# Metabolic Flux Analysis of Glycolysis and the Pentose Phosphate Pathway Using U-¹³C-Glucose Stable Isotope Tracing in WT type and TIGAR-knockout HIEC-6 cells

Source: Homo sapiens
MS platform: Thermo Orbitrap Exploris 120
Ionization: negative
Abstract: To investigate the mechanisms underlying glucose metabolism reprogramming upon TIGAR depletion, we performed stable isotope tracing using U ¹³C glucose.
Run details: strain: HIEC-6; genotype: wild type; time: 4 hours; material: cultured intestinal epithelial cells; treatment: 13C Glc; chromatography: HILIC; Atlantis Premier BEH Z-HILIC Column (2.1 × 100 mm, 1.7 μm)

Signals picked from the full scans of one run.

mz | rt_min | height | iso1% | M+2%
187.8847 | 3.59 | 4.7e5 | - | -
189.8818 | 3.59 | 3.6e5 | - | -
143.8949 | 3.59 | 2.3e5 | - | -
356.7412 | 3.59 | 2.2e5 | - | -
186.8869 | 3.59 | 2.1e5 | - | -
71.0138 | 3.59 | 1.4e6 | - | -
113.0244 | 3.59 | 1.1e6 | - | -
123.0484 | 3.59 | 9.7e5 | - | -
101.0244 | 3.59 | 7.0e5 | - | -
85.0295 | 3.59 | 6.3e5 | - | -
119.0350 | 3.59 | 5.7e5 | - | -
112.9856 | 3.59 | 4.9e5 | - | -
85.0043 | 3.59 | 4.0e5 | - | -
280.8116 | 3.59 | 3.1e5 | - | -
282.8087 | 3.59 | 3.0e5 | - | -
187.0919 | 3.59 | 2.9e5 | - | -
380.7858 | 3.59 | 2.5e5 | - | -
114.9207 | 3.59 | 2.4e5 | - | -
378.7885 | 3.59 | 2.3e5 | - | -
143.0350 | 3.59 | 1.8e5 | - | -
154.0623 | 3.59 | 1.8e5 | - | -
304.8560 | 3.60 | 5.6e5 | - | -
306.8533 | 3.60 | 5.2e5 | - | -
210.9314 | 3.60 | 4.4e5 | - | -
772.6943 | 3.60 | 2.0e5 | - | -
576.7400 | 3.60 | 2.0e5 | - | -
478.7628 | 3.60 | 1.8e5 | - | -
574.7426 | 3.60 | 1.7e5 | - | -
328.9005 | 3.60 | 1.7e6 | 7 | 49
548.8990 | 3.60 | 1.1e6 | - | -
434.9479 | 3.60 | 5.6e5 | - | -
404.8303 | 3.60 | 4.6e5 | - | -
402.8329 | 3.60 | 4.6e5 | - | -
213.9263 | 3.60 | 3.6e5 | - | -
532.9249 | 3.60 | 2.9e5 | - | -
500.8100 | 3.60 | 2.7e5 | - | -
502.8073 | 3.60 | 2.7e5 | - | -
167.9393 | 3.60 | 2.0e5 | - | -
674.7168 | 3.60 | 1.8e5 | - | -
426.8774 | 3.60 | 9.7e5 | 8 | 54
230.9234 | 3.60 | 5.2e5 | - | -
524.8544 | 3.60 | 4.9e5 | 15 | 75
598.7870 | 3.60 | 2.8e5 | 15 | 105
407.8831 | 3.60 | 2.5e5 | 16 | 39
796.7385 | 3.60 | 2.5e5 | 15 | 53
696.7638 | 3.60 | 2.4e5 | 22 | 108
114.9196 | 3.60 | 1.8e5 | - | -
452.9197 | 3.61 | 6.7e5 | 14 | 14
622.8314 | 3.61 | 5.2e5 | 12 | 71
720.8085 | 3.61 | 3.5e5 | 19 | 83
550.8967 | 3.61 | 3.5e5 | - | -
818.7856 | 3.61 | 2.6e5 | 17 | 96
312.9265 | 3.61 | 2.1e5 | - | -
794.7412 | 3.61 | 1.9e5 | - | -
232.9206 | 3.61 | 1.8e5 | - | -
505.8600 | 3.61 | 1.7e5 | 41 | 58
646.8759 | 3.61 | 7.7e5 | 17 | 43
529.9045 | 3.61 | 5.9e5 | 18 | 20
451.9254 | 3.61 | 2.9e5 | - | -
309.9063 | 3.61 | 1.8e5 | - | -
431.9276 | 3.62 | 7.8e5 | 9 | 19
333.9507 | 3.62 | 7.8e5 | - | -
130.0874 | 3.62 | 5.8e5 | - | -
744.8530 | 3.62 | 3.4e5 | 25 | 52
332.9529 | 3.62 | 3.4e5 | - | -
430.9298 | 3.62 | 2.5e5 | - | -
528.9068 | 3.62 | 2.2e5 | - | -
630.9019 | 3.62 | 2.2e5 | - | -
336.9710 | 3.62 | 8.3e5 | 9 | 15
238.9939 | 3.62 | 5.1e5 | 8 | -
662.7665 | 3.62 | 1.9e5 | - | -
146.0459 | 3.63 | 3.8e5 | - | -
88.0404 | 3.63 | 2.7e5 | - | -
179.0561 | 3.64 | 5.2e5 | - | -
191.9838 | 3.65 | 5.6e5 | - | -
269.0794 | 3.65 | 2.2e5 | - | -
136.8917 | 3.65 | 2.2e5 | - | -
136.0518 | 3.65 | 1.9e5 | - | -
105.0378 | 3.65 | 1.0e6 | - | -
179.0561 | 3.65 | 7.6e5 | 8 | -
123.0484 | 3.65 | 7.6e5 | - | -
215.0329 | 3.66 | 1.6e6 | 6 | 29
185.0762 | 3.66 | 1.4e6 | - | -
158.9391 | 3.66 | 1.1e6 | - | -
223.0500 | 3.66 | 9.2e5 | - | -
134.8947 | 3.66 | 8.1e5 | - | -
373.1254 | 3.66 | 6.2e5 | 7 | -
75.0088 | 3.66 | 5.9e5 | - | -
379.1456 | 3.66 | 5.5e5 | - | -
317.1178 | 3.66 | 4.3e5 | - | -
165.8373 | 3.66 | 2.5e5 | - | -
311.0977 | 3.66 | 2.2e5 | - | -
162.8424 | 3.66 | 2.1e5 | - | -
313.1044 | 3.66 | 1.9e5 | - | -
183.0606 | 3.66 | 1.8e5 | - | -
367.1053 | 3.66 | 1.7e5 | - | -
164.8396 | 3.66 | 1.7e5 | - | -
372.1290 | 3.66 | 1.6e5 | - | -
71.0139 | 3.67 | 1.0e6 | - | -
116.9286 | 3.67 | 6.8e5 | - | -
118.0412 | 3.67 | 1.5e6 | - | -
244.0939 | 3.68 | 1.1e6 | 16 | -
113.0244 | 3.68 | 8.5e5 | - | -
173.0568 | 3.68 | 7.2e5 | 9 | -
132.9464 | 3.69 | 1.1e6 | - | -
158.9890 | 3.69 | 7.5e5 | - | -
630.9020 | 3.70 | 2.0e5 | - | -
336.9710 | 3.70 | 7.2e5 | - | -
431.9275 | 3.70 | 5.9e5 | 7 | 16
529.9045 | 3.70 | 4.7e5 | 25 | -
238.9939 | 3.70 | 4.5e5 | 8 | 9
434.9479 | 3.70 | 4.4e5 | 14 | 22
744.8529 | 3.70 | 3.2e5 | 18 | 50
588.8340 | 3.70 | 2.8e5 | - | -
532.9249 | 3.70 | 2.1e5 | 18 | 34
524.8545 | 3.70 | 2.1e5 | - | -
528.9069 | 3.70 | 1.9e5 | - | -
624.8288 | 3.70 | 1.8e5 | - | -
720.8085 | 3.70 | 1.6e5 | 18 | 83
450.9219 | 3.71 | 1.5e6 | 12 | 32
254.9679 | 3.71 | 1.4e6 | 8 | 17
123.0484 | 3.71 | 8.1e5 | - | -
548.8990 | 3.71 | 6.5e5 | 16 | 37
646.8759 | 3.71 | 6.2e5 | 17 | 50
89.0429 | 3.71 | 1.2e6 | - | -
71.0139 | 3.71 | 1.1e6 | 5 | 6
85.0295 | 3.71 | 6.6e5 | 8 | 35
161.0455 | 3.71 | 3.2e5 | - | -
100.0306 | 3.71 | 2.8e5 | - | -
784.7881 | 3.71 | 2.7e5 | - | -
105.0378 | 3.72 | 1.0e6 | - | -
686.8110 | 3.72 | 4.0e5 | 16 | 47
149.0551 | 3.72 | 3.6e5 | - | -
90.0188 | 3.72 | 3.0e5 | - | -
87.0087 | 3.72 | 1.9e5 | - | -
882.7648 | 3.72 | 1.8e5 | - | -
786.7860 | 3.72 | 1.8e5 | - | -
103.0222 | 3.72 | 1.6e5 | - | -
113.0244 | 3.72 | 1.1e6 | 7 | 4
123.0484 | 3.72 | 7.9e5 | - | -
179.0561 | 3.72 | 6.8e5 | - | -
101.0244 | 3.72 | 5.7e5 | - | -
167.0657 | 3.72 | 5.4e5 | - | -
76.0396 | 3.72 | 2.4e5 | - | -
143.0350 | 3.73 | 2.1e5 | - | -
191.9838 | 3.73 | 6.5e5 | - | -
201.0255 | 3.74 | 5.4e5 | - | -
134.8947 | 3.74 | 3.8e5 | - | -
221.0307 | 3.74 | 3.6e5 | - | -
119.0170 | 3.74 | 3.3e5 | - | -
208.1190 | 3.74 | 2.7e5 | 14 | -
298.1296 | 3.74 | 1.7e5 | 17 | -
191.9838 | 3.75 | 6.7e5 | - | -
134.0472 | 3.75 | 2.3e5 | - | -
98.9490 | 3.75 | 3.8e5 | - | -
163.8403 | 3.75 | 1.8e5 | - | -
83.0251 | 3.75 | 1.7e5 | - | -
98.9490 | 3.77 | 5.1e5 | - | -
85.0043 | 3.77 | 4.0e5 | - | -
159.9392 | 3.77 | 2.9e5 | - | -
148.0074 | 3.77 | 6.9e5 | 5 | -
194.9058 | 3.77 | 5.9e5 | - | -
70.9835 | 3.77 | 2.5e5 | - | -
92.0345 | 3.78 | 4.2e5 | - | -
114.9493 | 3.78 | 3.4e5 | - | -
86.0070 | 3.78 | 2.4e5 | - | -
100.9461 | 3.78 | 1.8e5 | - | -
154.9474 | 3.78 | 1.8e5 | - | -
130.0874 | 3.78 | 3.8e5 | - | -
236.9529 | 3.78 | 2.7e5 | - | -
212.0234 | 3.78 | 2.3e5 | 10 | -
116.9725 | 3.79 | 5.5e5 | - | -
191.9838 | 3.79 | 6.8e5 | - | -
160.9355 | 3.79 | 4.3e5 | - | -
194.9058 | 3.80 | 1.8e6 | - | -
94.9251 | 3.81 | 2.4e5 | - | -
187.8847 | 3.81 | 1.8e5 | - | -
92.9280 | 3.81 | 3.8e5 | - | -
195.9058 | 3.82 | 3.2e5 | - | -
92.0345 | 3.82 | 3.7e5 | - | -
132.9002 | 3.82 | 3.0e5 | - | -
187.8847 | 3.83 | 2.2e5 | - | -
116.9725 | 3.83 | 7.0e5 | 4 | -
317.9768 | 3.84 | 1.7e5 | - | -
194.9058 | 3.84 | 1.7e6 | - | -
163.8403 | 3.84 | 8.4e5 | - | -
132.9002 | 3.84 | 3.6e5 | - | -
94.9251 | 3.84 | 3.0e5 | - | -
189.8818 | 3.84 | 2.0e5 | - | -
135.8948 | 3.85 | 8.5e5 | - | -
118.9695 | 3.85 | 2.5e5 | - | -
217.0030 | 3.85 | 6.3e5 | - | -
191.9838 | 3.86 | 7.2e5 | - | -
116.9725 | 3.86 | 6.7e5 | - | -
92.9280 | 3.86 | 4.6e5 | - | -
168.8362 | 3.86 | 2.0e5 | - | -
114.9493 | 3.87 | 4.5e5 | - | -
159.9392 | 3.87 | 4.2e5 | - | -
162.8425 | 3.87 | 3.2e5 | - | -
164.8396 | 3.87 | 2.4e5 | - | -
174.8291 | 3.88 | 1.7e5 | - | -
295.0501 | 3.88 | 1.5e6 | 7 | 30
311.0240 | 3.88 | 6.9e5 | - | -
144.8663 | 3.88 | 4.2e5 | - | -
338.0430 | 3.88 | 4.0e5 | - | -
313.0212 | 3.88 | 3.2e5 | - | -
173.0932 | 3.88 | 1.6e5 | - | -
322.0691 | 3.88 | 1.4e6 | - | -
137.8918 | 3.88 | 6.3e5 | - | -
169.8314 | 3.88 | 1.9e5 | - | -
571.1046 | 3.88 | 1.8e5 | - | -
436.0330 | 3.89 | 2.3e5 | - | -
451.0091 | 3.89 | 1.9e5 | - | -
272.0541 | 3.89 | 1.3e6 | 9 | -
370.9593 | 3.89 | 3.1e5 | - | -
132.0303 | 3.89 | 3.0e5 | - | -
595.1489 | 3.89 | 2.6e5 | - | -
452.0071 | 3.89 | 2.3e5 | - | -
191.9838 | 3.90 | 9.1e5 | - | -
130.0874 | 3.90 | 4.6e5 | - | -
650.0436 | 3.90 | 2.5e5 | - | -
603.0471 | 3.90 | 2.2e5 | - | -
281.2486 | 3.90 | 2.2e5 | - | -
242.0435 | 3.90 | 1.6e6 | - | -
514.1497 | 3.90 | 1.6e6 | - | -
499.1677 | 3.90 | 1.4e6 | - | -
515.1421 | 3.90 | 1.3e6 | - | -
335.0685 | 3.90 | 1.2e6 | 15 | -
773.2262 | 3.90 | 9.4e5 | - | -
216.8537 | 3.90 | 9.2e5 | - | -
353.0322 | 3.90 | 9.0e5 | - | -
774.2049 | 3.90 | 2.6e5 | - | -
758.2556 | 3.90 | 2.2e5 | - | -
371.9792 | 3.90 | 2.2e5 | - | -
102.0197 | 3.90 | 2.0e5 | - | -
355.0277 | 3.91 | 5.0e5 | - | -
209.1547 | 3.91 | 3.4e5 | - | -
531.1099 | 3.91 | 2.9e5 | - | -
85.4681 | 3.91 | 2.7e5 | - | -
236.8437 | 3.91 | 2.4e5 | - | -
108.0292 | 3.91 | 2.3e5 | - | -
790.2037 | 3.91 | 2.1e5 | - | -
494.1926 | 3.91 | 2.0e5 | - | -
641.0905 | 3.91 | 1.9e5 | - | -
328.9879 | 3.91 | 1.9e5 | - | -
791.1976 | 3.91 | 1.9e5 | - | -
192.9814 | 3.91 | 1.8e5 | - | -
751.2429 | 3.91 | 1.6e5 | - | -
327.1310 | 3.91 | 1.0e6 | 19 | -
532.1075 | 3.91 | 6.4e5 | - | -
237.3381 | 3.91 | 2.6e5 | - | -
214.8595 | 3.91 | 2.0e5 | - | -
240.0845 | 3.91 | 1.8e5 | - | -
412.9331 | 3.91 | 1.8e5 | - | -
79.9565 | 3.92 | 1.2e6 | - | -
354.0300 | 3.92 | 1.1e6 | - | -
338.0166 | 3.92 | 1.1e6 | 29 | -
79.9573 | 3.92 | 1.1e6 | - | -
114.9493 | 3.92 | 6.9e5 | - | -
168.9893 | 3.92 | 4.7e5 | - | -
500.1713 | 3.92 | 3.4e5 | - | -
341.9688 | 3.92 | 3.2e5 | - | -
236.8453 | 3.92 | 3.1e5 | - | -
302.9407 | 3.92 | 2.7e5 | - | -
88.0404 | 3.92 | 2.6e5 | - | -
516.1460 | 3.92 | 2.4e5 | - | -
775.2014 | 3.92 | 2.2e5 | - | -
705.1732 | 3.92 | 1.6e5 | - | -
173.0568 | 3.92 | 1.3e6 | - | -
201.0709 | 3.92 | 1.0e6 | 25 | 27
89.0244 | 3.92 | 7.7e5 | - | -
335.0223 | 3.92 | 5.2e5 | - | -
85.5790 | 3.92 | 4.7e5 | - | -
789.2005 | 3.92 | 4.5e5 | - | -
735.2712 | 3.92 | 3.0e5 | 63 | -
774.2296 | 3.92 | 2.9e5 | - | -
485.2028 | 3.92 | 2.6e5 | - | -
116.0717 | 3.92 | 2.3e5 | - | -
511.2192 | 3.92 | 1.8e5 | - | -
411.1554 | 3.93 | 3.3e5 | - | -
1011.3246 | 3.93 | 3.2e5 | - | -
82.9541 | 3.93 | 2.7e5 | - | -
120.0316 | 3.93 | 2.6e5 | - | -
253.1444 | 3.93 | 2.6e5 | - | -
504.0498 | 3.93 | 2.5e5 | - | -
579.1752 | 3.93 | 2.4e5 | - | -
775.2240 | 3.93 | 2.4e5 | - | -
234.9797 | 3.93 | 1.8e5 | - | -
477.1762 | 3.93 | 1.7e5 | - | -
127.0513 | 3.93 | 1.6e5 | - | -
447.1757 | 3.93 | 5.8e5 | - | -
272.9820 | 3.93 | 4.5e5 | - | -
567.0865 | 3.93 | 3.4e5 | - | -
300.9437 | 3.93 | 3.0e5 | - | -
572.0769 | 3.93 | 2.7e5 | - | -
1033.3068 | 3.93 | 2.3e5 | - | -
368.9565 | 3.93 | 2.0e5 | - | -
143.9156 | 3.93 | 2.0e5 | - | -
217.9605 | 3.93 | 1.7e5 | - | -
331.9827 | 3.93 | 1.2e6 | - | -
159.9392 | 3.93 | 8.3e5 | - | -
255.2330 | 3.93 | 6.7e5 | 26 | -
99.9258 | 3.93 | 6.1e5 | - | -
108.0294 | 3.93 | 6.1e5 | - | -
757.2527 | 3.93 | 4.9e5 | - | -
392.9816 | 3.93 | 4.5e5 | - | -
364.9644 | 3.93 | 3.3e5 | - | -
175.9625 | 3.93 | 3.0e5 | - | -
217.8539 | 3.93 | 2.6e5 | - | -
452.0070 | 3.93 | 2.2e5 | - | -
435.0354 | 3.93 | 2.0e5 | - | -
607.1756 | 3.93 | 1.6e5 | - | -
135.8948 | 3.94 | 1.6e6 | - | -
209.0771 | 3.94 | 1.1e6 | - | -
165.0509 | 3.94 | 4.9e5 | - | -
156.9123 | 3.94 | 2.0e5 | - | -
138.8901 | 3.94 | 1.8e5 | - | -
74.0247 | 3.94 | 1.7e5 | - | -
330.9837 | 3.94 | 1.6e5 | - | -
190.9860 | 3.94 | 3.6e5 | - | -
146.8634 | 3.95 | 5.6e5 | - | -
283.2643 | 3.95 | 4.1e5 | - | -
309.0024 | 3.95 | 2.5e5 | - | -
338.0431 | 3.95 | 2.3e5 | - | -
141.0169 | 3.95 | 1.6e6 | - | -
322.0690 | 3.95 | 1.5e6 | 10 | -
295.0501 | 3.95 | 1.4e6 | 10 | 36
194.9058 | 3.95 | 1.2e6 | - | -
144.8664 | 3.95 | 8.6e5 | - | -
190.8592 | 3.95 | 6.6e5 | - | -
192.8563 | 3.95 | 4.7e5 | - | -
156.9446 | 3.95 | 2.3e5 | - | -
313.0211 | 3.95 | 2.0e5 | - | -
571.1047 | 3.95 | 1.8e5 | - | -
201.0255 | 3.96 | 7.5e5 | 8 | -
98.0247 | 3.96 | 1.6e5 | - | -
132.9002 | 3.96 | 8.8e5 | - | -
236.9769 | 3.96 | 5.4e5 | 16 | -
172.8301 | 3.96 | 4.0e5 | - | -
238.9127 | 3.96 | 2.0e5 | - | -
174.8292 | 3.96 | 1.8e5 | - | -
135.8948 | 3.97 | 1.8e6 | - | -
170.8332 | 3.97 | 8.3e5 | - | -
211.9292 | 3.97 | 5.9e5 | - | -
238.9688 | 3.97 | 3.2e5 | - | -
162.8425 | 3.97 | 2.8e5 | - | -
164.8396 | 3.97 | 2.2e5 | - | -
137.8919 | 3.97 | 5.8e5 | - | -
92.9280 | 3.97 | 3.6e5 | - | -
187.8847 | 3.97 | 3.6e5 | - | -
189.8818 | 3.97 | 2.2e5 | - | -
304.9790 | 3.97 | 2.1e5 | - | -
117.9287 | 3.98 | 6.7e5 | - | -
160.9360 | 3.98 | 6.3e5 | - | -
210.9313 | 3.98 | 2.9e5 | - | -
114.9341 | 3.98 | 5.5e5 | - | -
94.9250 | 3.98 | 2.8e5 | - | -
160.9355 | 3.98 | 1.2e6 | - | -
191.9838 | 3.98 | 7.2e5 | - | -
98.9490 | 3.98 | 4.5e5 | - | -
119.9470 | 3.98 | 2.8e5 | - | -
146.9659 | 3.98 | 2.0e5 | - | -
154.9473 | 3.98 | 2.0e5 | - | -
483.1006 | 3.99 | 8.3e5 | - | -
119.0170 | 3.99 | 6.2e5 | - | -
255.0648 | 3.99 | 3.9e5 | - | -
375.9354 | 3.99 | 2.1e5 | - | -
567.0063 | 3.99 | 1.3e6 | - | -
731.0125 | 3.99 | 1.0e6 | - | -
562.9877 | 3.99 | 8.9e5 | - | -
316.9787 | 3.99 | 7.2e5 | - | -
565.1037 | 3.99 | 5.9e5 | - | -
492.9903 | 3.99 | 5.3e5 | - | -
485.0031 | 3.99 | 5.2e5 | - | -
647.1065 | 3.99 | 4.8e5 | - | -
401.0975 | 3.99 | 4.4e5 | - | -
402.9999 | 3.99 | 4.0e5 | - | -
649.0094 | 4.00 | 1.4e6 | - | -
645.9890 | 4.00 | 1.1e6 | - | -
644.9910 | 4.00 | 8.6e5 | - | -
410.9872 | 4.00 | 5.2e5 | - | -
345.0154 | 4.00 | 5.0e5 | - | -
305.0109 | 4.00 | 1.5e6 | - | -
127.0013 | 4.00 | 1.4e6 | - | -
609.9939 | 4.00 | 1.1e6 | - | -
727.9921 | 4.00 | 7.5e5 | - | -
201.0255 | 4.00 | 7.2e5 | - | -
855.0000 | 4.01 | 1.7e6 | - | -
446.9816 | 4.01 | 1.5e6 | - | -
373.0105 | 4.01 | 1.4e6 | - | -
607.1749 | 4.01 | 7.6e5 | - | -
469.0071 | 4.01 | 1.7e6 | - | -
537.0167 | 4.01 | 1.2e6 | - | -
398.9819 | 4.01 | 9.3e5 | - | -
283.0285 | 4.01 | 7.6e5 | - | -
209.0044 | 4.01 | 6.0e5 | - | -
96.7569 | 4.01 | 5.7e5 | - | -
850.0238 | 4.01 | 5.0e5 | - | -
937.0027 | 4.02 | 1.3e6 | - | -
882.0522 | 4.02 | 9.8e5 | - | -
